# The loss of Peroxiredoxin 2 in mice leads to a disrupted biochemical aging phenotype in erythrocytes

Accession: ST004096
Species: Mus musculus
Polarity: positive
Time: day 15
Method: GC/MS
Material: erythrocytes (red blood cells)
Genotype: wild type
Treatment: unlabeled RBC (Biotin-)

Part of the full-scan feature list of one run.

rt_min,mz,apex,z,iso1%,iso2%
16.23,251.1,9.8e4,-,-,-
16.23,96.7,6.8e4,-,-,-
16.23,205.5,1.5e5,-,-,-
16.24,205.0,1.1e5,-,-,-
16.24,163.0,7.3e4,-,-,-
16.24,430.2,9.1e4,-,-,-
16.24,59.1,7.8e4,-,-,-
16.24,176.1,6.3e4,-,-,-
16.25,194.0,6.5e4,-,-,-
16.25,132.5,9.8e4,-,-,-
16.25,328.0,7.7e4,-,-,-
16.26,204.7,8.6e4,-,-,-
16.26,219.2,6.0e4,-,-,-
16.27,193.1,2.3e5,-,-,-
16.27,324.3,7.5e4,-,-,-
16.27,329.1,7.0e4,-,-,-
16.27,96.0,2.3e5,-,-,-
16.27,192.1,1.5e5,-,-,-
16.28,339.3,7.6e4,-,-,-
16.28,489.2,6.6e4,-,-,-
16.28,279.3,5.9e4,-,-,-
16.28,55.2,6.6e4,-,-,-
16.28,145.2,6.1e4,-,-,-
16.28,135.1,1.3e5,1,18,-
16.28,117.0,8.5e4,-,-,-
16.28,97.1,6.7e4,-,-,-
16.28,269.1,6.1e4,-,-,-
16.29,399.2,7.1e4,-,-,-
16.30,264.7,7.5e4,-,-,-
16.30,148.9,8.0e4,-,-,-
16.31,72.1,1.9e5,-,-,-
16.31,328.0,5.9e4,-,-,-
16.31,203.5,1.1e5,-,-,-
16.31,279.6,7.2e4,-,-,-
16.31,220.6,5.8e4,-,-,-
16.31,269.1,5.8e4,1,29,-
16.32,204.3,6.6e4,-,-,-
16.32,253.1,6.8e4,-,-,-
16.32,223.0,6.0e4,-,-,-
16.33,72.1,1.6e5,-,-,-
